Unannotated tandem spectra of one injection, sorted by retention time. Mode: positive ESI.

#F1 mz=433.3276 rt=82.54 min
98.9836 100
149.0223 21
210.9484 18
208.9514 13
433.3228 3
212.9443 2

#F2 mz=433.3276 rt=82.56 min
289.0376 100
274.9814 95
320.8553 75
141.0353 64
127.0390 57
322.8551 53
85.0922 38
293.0916 36
415.3506 27
307.1981 22
148.9396 21
99.0842 18
416.2874 11
210.9521 10
318.9111 10
321.9855 7
424.7919 7
397.4406 6

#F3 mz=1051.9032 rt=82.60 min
795.8090 100
769.6711 17
1033.9717 13
797.7975 10
767.6494 6
890.8203 5
906.2792 5
794.7354 4
1034.6934 4
1015.9159 3
930.9242 3
576.6177 3
835.7693 3
783.5396 3
485.3826 2
736.8000 2
907.9558 2
858.5527 2

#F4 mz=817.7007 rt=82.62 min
183.9803 100
799.7612 21
184.9623 15
186.0449 6
817.7081 5
799.0542 3

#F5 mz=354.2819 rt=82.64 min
103.0739 100
175.0577 64
337.1849 32
336.3110 6

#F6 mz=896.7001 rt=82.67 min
879.7538 100
184.0218 54
599.5713 48
837.6318 40
597.4958 15
601.5300 12
551.5801 10
878.7275 9
836.6908 9
838.6440 8
811.7902 8
575.5154 8
623.6289 7
861.7539 7
713.8333 5
711.7009 4
577.6476 4
756.7035 4

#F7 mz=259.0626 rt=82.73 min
241.1530 100
242.1576 41
217.1390 36
216.1567 27
181.1375 26
199.2124 23
185.1251 22
201.0125 17
225.1663 17
175.1456 14
156.9532 13
213.1579 12
203.1285 10
198.1217 10
202.1159 10
129.0118 10
184.0880 7
121.0534 7

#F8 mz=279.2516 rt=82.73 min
164.1422 100
279.2544 88
124.1113 84
236.2104 75
222.1949 58
207.1840 53
138.1268 39
150.1266 38
139.1221 29
153.1376 27
262.2265 21
179.1529 15
165.1373 12
98.0958 9
149.0222 9
141.1375 8
110.0956 7
167.1532 7

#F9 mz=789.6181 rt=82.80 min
184.0287 100
771.7286 16
747.6088 16
184.9948 14
649.5833 11
648.6444 8
731.5411 5
730.6035 4
772.6783 3
771.0570 3
186.1520 3
729.6326 2
713.6631 2

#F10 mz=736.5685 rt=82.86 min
184.0721 100
185.0757 26
186.0763 11

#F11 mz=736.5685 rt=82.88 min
183.9544 100
184.9564 38
718.7057 12
186.0484 11
663.4617 7
595.6288 6
701.5878 5
552.4397 4
498.0819 3
480.2462 3
612.5941 3
719.6194 2
676.7496 2

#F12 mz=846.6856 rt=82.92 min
184.0257 100
830.8315 41
574.5652 37
576.5852 36
550.5013 27
185.0498 23
548.5226 18
575.5029 14
788.6669 13
602.5740 12
573.4855 11
547.4934 10
549.5351 9
723.8026 7
829.6860 6
812.8528 5
601.7627 5
787.7084 5

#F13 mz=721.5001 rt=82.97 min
184.0022 100
703.5813 41
597.6395 32
661.5311 21
185.0463 19
537.4492 12
647.3619 12
645.4790 11
580.6151 10
591.4620 10
687.6135 10
704.6361 8
595.5009 8
685.5702 7
589.2945 7
573.4531 7
551.8146 7
628.5461 6

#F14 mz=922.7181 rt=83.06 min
837.6824 100
905.7905 48
577.6045 34
904.6244 15
575.5280 13
625.6184 10
649.5793 10
601.5245 9
607.5527 8
887.6669 8
864.7773 8
863.6844 7
686.4608 7
608.5856 6
623.6355 6
603.5095 5
311.1829 4
621.6752 4

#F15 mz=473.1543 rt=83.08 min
195.0346 100
237.0812 38
417.2157 22
116.9673 19
361.1534 13
103.0748 8
134.9774 4
167.1522 3
325.1550 3
305.0905 2

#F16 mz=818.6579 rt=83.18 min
183.9686 100
184.9720 22
801.7567 22
802.7220 10
760.6528 7
678.7225 7
664.4153 7
574.5203 6
761.5111 5
784.1329 4
548.6277 4
581.5289 4
186.0526 4
634.6239 3
759.6492 3
777.7831 3
776.5077 2
563.3196 2

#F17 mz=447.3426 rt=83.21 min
289.0794 100
141.0374 68
307.1062 30
85.0861 18
99.0576 16
148.8947 6
287.9444 3
430.9844 3

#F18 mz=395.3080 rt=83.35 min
377.2057 100
378.1868 21
335.2919 19
359.3787 13
283.2442 12
337.1906 10
350.2910 8
321.2313 6
349.2974 6
151.1236 6
353.3268 6
307.2110 5
336.1981 5
279.2653 5
250.0194 4
318.9658 4
295.0759 4
334.4004 4

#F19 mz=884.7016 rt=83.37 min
184.0069 100
866.7788 33
825.7020 16
867.7413 15
761.7130 12
601.5913 10
826.7719 9
760.6248 6
600.6504 6
599.5236 6
849.9215 5
690.5671 5
824.5707 5
698.4761 5
587.4978 5
786.7290 4
385.1891 4
799.9619 4

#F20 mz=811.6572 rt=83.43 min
183.9593 100
752.6254 49
753.6162 23
793.6804 22
538.4489 6
628.5371 6
751.4255 6
184.8197 5
670.6586 4
629.5306 4
618.0137 4
552.6531 3
794.5685 3
769.5419 2
671.5577 2
627.4722 2
566.4272 2

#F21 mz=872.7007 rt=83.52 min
183.9931 100
855.7377 46
575.5851 26
599.5350 21
601.6129 9
573.5021 8
577.5285 5
854.7666 4
837.7773 4
185.0893 3
608.4896 2

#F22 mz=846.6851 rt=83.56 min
183.9549 100
573.4504 25
829.7249 22
575.4645 18
549.5188 17
601.5551 12
547.4865 11
184.9820 9
828.5999 5
551.5356 5
787.6523 4
608.3982 2

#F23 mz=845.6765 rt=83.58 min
184.0126 100
827.7161 22
184.9878 18
828.7163 11
786.7316 5
185.9938 4
785.9077 4
548.5026 4
704.7758 3
600.5673 3

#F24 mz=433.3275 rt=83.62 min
98.9836 100
149.0222 25
210.9483 17
208.9519 12
433.3256 2

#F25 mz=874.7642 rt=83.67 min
601.5463 100
575.5390 99
857.8212 75
577.5449 62
184.0345 22
603.5388 14
839.8475 9
573.5386 6
857.0342 6
576.5486 6
185.0678 5
602.4230 3
600.5546 3
579.6573 3
578.6360 2
815.6968 2

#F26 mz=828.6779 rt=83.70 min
184.0049 100
769.4614 40
687.6864 16
810.6564 13
770.4917 10
811.5863 8
588.4954 6
645.5978 6
184.8110 5
743.6331 3
572.6299 2
576.5713 2
478.4154 2
785.5502 2

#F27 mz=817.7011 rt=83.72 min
184.0123 100
799.7040 21
185.0065 14
185.9876 4
676.6903 2
759.5909 2
775.6292 2
758.4978 2

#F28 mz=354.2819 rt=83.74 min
103.0396 100
175.0375 60
337.1785 28
336.3515 5

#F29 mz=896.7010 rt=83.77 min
879.7079 100
837.6151 48
183.9942 43
599.4886 42
551.6115 17
597.5353 12
878.7412 12
601.6690 11
836.6324 9
623.4888 8
811.6793 7
713.8138 7
838.7594 7
861.8702 6
575.4366 6
577.4727 3
756.5255 3
608.4163 3

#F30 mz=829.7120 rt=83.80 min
184.0109 100
689.6835 32
812.6918 21
771.5098 12
185.0375 8
770.6270 3
813.7025 3
787.5841 2
772.7362 2

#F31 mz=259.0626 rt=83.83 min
241.0479 100
242.2408 58
202.0717 48
199.0993 47
216.0523 33
185.0444 28
217.0480 25
213.0255 23
215.1341 16
200.1932 13
138.9572 13
203.1661 11
147.1239 10
201.1117 9
213.9909 9
123.1252 9
231.2446 8
225.1459 8

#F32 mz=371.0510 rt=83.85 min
328.9792 100
355.1371 63
353.1497 58
259.1432 29
195.0266 27
311.0472 14
146.9817 14
129.0052 13
295.0390 12
241.1999 11
239.1848 6
354.1381 5
352.3877 5
313.1729 5
203.1103 4
297.2976 4
268.9730 4
255.1979 4

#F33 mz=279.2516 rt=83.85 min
164.1421 100
124.1113 83
279.2545 78
236.2103 78
222.1950 54
207.1839 54
150.1266 39
138.1268 35
139.1220 28
153.1376 26
262.2264 19
179.1528 16
98.0959 10
165.1374 9
178.1576 8
167.1529 8
110.0958 7
149.0223 7

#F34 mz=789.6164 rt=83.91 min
184.0130 100
771.7076 16
185.0817 15
649.6816 13
747.5371 13
648.6200 7
729.6267 6
772.6224 5
746.6519 4
731.5706 3
186.0644 3
659.4698 3
730.6471 3
647.5388 2

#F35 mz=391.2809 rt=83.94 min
279.0741 100
148.9520 95
113.0660 29
261.0427 20
166.9378 18
373.3408 7
277.8462 4
331.3038 4
289.1784 3
294.3511 3
374.3781 3
221.1310 2

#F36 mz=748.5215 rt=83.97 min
364.1927 100
385.1876 37
730.5209 22
183.9815 22
607.6155 7
364.8981 7
705.5389 4
388.2237 3
266.2321 3
731.5762 3

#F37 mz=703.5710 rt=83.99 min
184.0342 100
685.5328 26
364.3053 16
365.2697 13
339.3231 5
340.3066 5
643.5389 4
686.5926 3
390.3123 3
644.5333 2
391.2837 2

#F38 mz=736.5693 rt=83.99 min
184.0720 100
185.0755 25
186.0762 11
124.9990 4

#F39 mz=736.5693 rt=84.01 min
183.9555 100
184.9860 32
186.0683 12
718.5291 9
719.5277 6
701.5004 5
663.4164 4
700.4205 3
479.3188 3
676.3741 3
552.4937 3
498.3105 2
678.5106 2
551.6824 2
662.4537 2

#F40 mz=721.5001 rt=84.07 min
184.0244 100
703.5725 40
661.4849 16
597.4653 16
537.6223 14
623.6353 14
185.0461 13
663.5406 9
496.1909 9
702.6646 8
437.2101 8
551.4984 7
595.2235 7
511.5161 6
677.6057 6
497.5357 6
690.3170 6
665.4613 5

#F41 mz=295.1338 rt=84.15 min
277.1142 100
237.0220 88
238.1092 34
235.1380 27
223.1101 24
278.1491 22
236.1344 12
222.2525 11
252.2271 11
259.2031 10
137.0790 10
253.1049 9
212.1797 8
179.1435 8
157.1318 7
239.1094 7
165.1296 6
221.1107 6

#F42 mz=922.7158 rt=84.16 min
837.6732 100
577.5970 28
905.7843 22
863.6389 10
904.6129 10
601.5623 9
649.6417 8
623.5918 7
625.5862 6
887.6146 6
575.5370 6
686.5380 5
607.5704 4
636.6011 3
603.7246 3
597.5424 3
862.7145 3
599.4830 3

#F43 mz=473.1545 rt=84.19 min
195.0348 100
237.0815 37
417.2168 20
116.9673 18
361.1536 15
103.0748 9
305.0898 3
167.1532 3
134.9779 2
325.1595 2
267.1173 2

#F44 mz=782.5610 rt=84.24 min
723.4565 100
184.0136 49
724.5591 21
599.5289 19
641.5520 14
764.6456 7
537.5862 5
509.5009 4
658.6619 3
523.4878 3
765.4630 3
600.5709 2
390.0753 2

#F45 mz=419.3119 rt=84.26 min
275.0645 100
127.0984 53
293.0673 22
401.3224 22
85.1057 15
402.3303 11
377.1658 10
148.9731 7
361.0941 7
363.3358 6
359.1454 5
261.1116 5
289.2079 5
378.0612 4
360.0116 4
362.2429 4
225.2197 3
384.2723 3

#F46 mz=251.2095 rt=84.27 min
154.0260 100
191.1378 48
233.1230 46
194.1234 36
234.1467 33
193.2174 33
179.1155 25
139.1198 20
138.1086 15
123.0561 15
153.0886 13
192.1651 13
124.1219 12
180.1165 12
209.1203 11
215.1652 8
195.0981 7
208.1977 7

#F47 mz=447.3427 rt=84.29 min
289.0629 100
141.0226 62
307.1263 23
85.0595 18
99.1246 14
148.9700 5
431.1096 3

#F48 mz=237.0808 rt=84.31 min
196.0378 100
116.9672 89
195.0346 46
117.9705 40
178.1217 6
134.9782 5
135.9814 4
122.9065 3
167.0263 3

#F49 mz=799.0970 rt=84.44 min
739.5771 100
184.0456 80
755.5391 70
740.5408 46
781.7383 36
756.5586 33
657.5928 26
780.6711 19
658.6552 12
414.3329 8
738.5624 7
676.5946 6
605.1703 5
184.9915 5
602.5964 5
539.5109 5
593.5831 5
675.6914 4

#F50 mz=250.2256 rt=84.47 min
138.0396 100
193.0829 55
178.1322 52
190.0503 39
153.0890 30
179.0730 28
233.2018 20
140.0825 20
232.1823 17
191.0828 5
208.2206 5
152.1438 5
192.1561 4
194.0449 3

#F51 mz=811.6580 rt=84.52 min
183.9789 100
752.5760 62
753.5927 27
793.6514 26
538.5255 7
751.5317 6
628.6393 4
617.9143 4
671.5420 4
726.5774 3
670.5544 3
754.5686 3
794.5303 3
185.0778 3
537.6285 3
769.4447 3
566.4895 2

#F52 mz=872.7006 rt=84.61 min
184.0094 100
855.7292 40
599.5630 21
575.4905 20
573.4335 10
601.5847 7
577.5165 5
837.7625 4
184.9681 4
608.5068 3
854.7761 3

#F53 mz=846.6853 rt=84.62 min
184.0126 100
575.5162 19
573.4862 19
829.7958 16
549.5593 15
547.5452 9
601.5604 9
828.6945 5
787.6219 4
185.0142 4

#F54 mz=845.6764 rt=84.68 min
184.0328 100
185.0038 15
827.9155 14
828.8547 6
548.5790 4
786.6573 3
600.6225 3
547.5521 3

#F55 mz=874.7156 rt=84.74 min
601.5362 100
575.5292 90
577.5349 64
857.7880 64
184.0020 24
603.5592 14
839.8713 7
185.0148 7
600.7967 6
856.7253 5
573.6038 4
576.5549 4
574.8833 4
874.7091 3
815.6915 2
602.8936 2

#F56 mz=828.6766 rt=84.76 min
184.0074 100
811.6572 29
770.5311 14
771.6305 5
688.6725 4
769.6027 3
184.9253 3
646.5323 3
573.5614 3

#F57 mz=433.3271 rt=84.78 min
98.9836 100
149.0223 28
210.9483 24
208.9514 20
433.3263 5
212.9437 3
320.9143 2

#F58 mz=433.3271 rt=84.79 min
275.0729 100
320.8549 74
289.0975 68
127.0302 68
322.8291 65
141.0572 57
85.0766 35
293.2332 25
415.2856 24
307.1691 24
149.0264 20
416.2885 14
208.9018 12
210.9802 9
321.8622 8
318.8611 7
373.2608 7
239.0966 7

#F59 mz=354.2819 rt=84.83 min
103.0334 100
175.0310 63
337.1800 30
336.3099 5

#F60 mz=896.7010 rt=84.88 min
879.7495 100
837.7264 65
599.5432 52
184.0130 42
551.6566 18
838.6146 12
861.7948 11
811.7329 10
601.5270 10
878.8611 10
597.5646 9
623.5510 8
836.6738 8
575.5422 8
713.7396 7
577.4302 5
712.6764 4
603.5496 4

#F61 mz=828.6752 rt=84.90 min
184.0016 100
769.4526 56
687.6217 22
810.6523 22
770.4597 12
811.6636 10
588.4776 6
645.5424 6
785.5116 6
589.2112 4
185.0802 4
480.4410 3
509.3904 3
743.4271 2
768.1499 2

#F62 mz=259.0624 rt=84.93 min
241.0970 100
216.8478 71
242.1616 67
199.1158 33
185.0640 27
201.1908 22
157.0510 19
231.2317 16
176.1025 15
171.0948 14
202.2000 14
175.0574 14
189.1922 13
211.2284 12
123.0689 12
227.2403 11
147.1030 10
169.1065 9

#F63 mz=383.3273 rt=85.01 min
365.2688 100
247.2465 35
327.1341 34
323.2743 19
325.2582 15
366.2824 12
163.1156 11
347.2371 9
239.2318 9
328.1270 8
211.1576 8
137.1017 7
175.0703 6
341.2739 6
324.2142 6
309.2803 6
267.2881 6
179.1085 6

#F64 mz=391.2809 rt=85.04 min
279.0779 100
148.9489 96
113.0659 35
261.0554 25
166.9977 24
373.2673 14
374.3181 8
333.2110 4
294.2696 2

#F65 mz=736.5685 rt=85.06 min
184.0719 100
185.0754 26
186.0761 11
736.5634 3

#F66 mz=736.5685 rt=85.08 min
183.9892 100
184.9895 42
185.9370 18
718.7238 10
498.4387 5
663.5143 4
719.7085 4
497.7996 3
678.5645 3
701.6720 3
700.9630 3
676.5033 3
693.6404 2
595.7336 2
677.6216 2

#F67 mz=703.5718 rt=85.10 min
184.0161 100
685.5410 30
364.2868 15
365.2272 12
340.3237 8
686.5058 5
391.2831 4
390.1338 3
643.6227 3
645.4871 2
687.5666 2

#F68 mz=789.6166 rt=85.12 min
183.9987 100
747.4850 17
771.7542 13
649.5699 12
184.9431 12
648.5338 5
185.9984 5
731.6058 5
772.6332 4
753.8184 3
729.5541 3
771.0358 2
604.4460 2

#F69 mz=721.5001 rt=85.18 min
184.0013 100
703.6426 44
597.5233 28
661.5375 16
185.0992 13
663.3457 12
493.3890 11
537.4434 10
479.4524 8
497.4547 7
551.5668 6
662.4641 6
633.5408 6
559.4427 6
666.3890 6
547.3592 5
647.5784 5
685.7006 5

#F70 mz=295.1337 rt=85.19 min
277.1542 100
237.0637 75
238.1652 31
235.1177 24
278.1897 18
223.2224 16
207.0354 16
236.2386 14
259.2094 14
253.1893 12
252.2664 11
249.2261 11
123.1348 9
183.1648 8
222.2537 8
169.2004 8
179.1107 8
239.2239 7

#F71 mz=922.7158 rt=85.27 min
837.6930 100
577.5363 31
905.7727 28
649.6046 15
863.6984 12
904.5692 11
601.5966 9
686.4056 8
887.7075 7
623.5946 5
864.6331 5
575.6454 5
625.5593 5
599.5848 4
838.6948 4
607.5896 4
621.5621 3
603.5068 3

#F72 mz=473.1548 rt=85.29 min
195.0346 100
237.0813 43
417.2160 23
116.9672 20
361.1539 14
103.0747 9
267.1194 3
167.1539 2
305.0882 2
325.1583 2

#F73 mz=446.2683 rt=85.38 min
430.0652 100
429.3357 52
428.3288 33
342.0887 11
386.2863 10
411.2503 10
388.2897 9
361.3058 6
430.9308 5
385.2495 5
139.1819 5
100.0710 5
387.3370 4
393.2231 4
401.2905 4
194.0731 4
404.3239 4
369.2115 4

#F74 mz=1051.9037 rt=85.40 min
795.6757 100
1034.0417 18
769.7010 18
767.7292 12
991.9375 8
966.5811 7
905.7039 5
889.7638 5
993.9496 5
992.9567 4
1033.3679 4
807.3560 4
778.6147 4
796.6909 3
865.5969 3
906.8483 3
832.0385 2
877.6827 2

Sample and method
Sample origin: Mus musculus
This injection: strain: C57BL/6J; method: LC-MS/MS lipidomics, HSS T3 column, Velos Orbitrap, positive mode; material: lung
Data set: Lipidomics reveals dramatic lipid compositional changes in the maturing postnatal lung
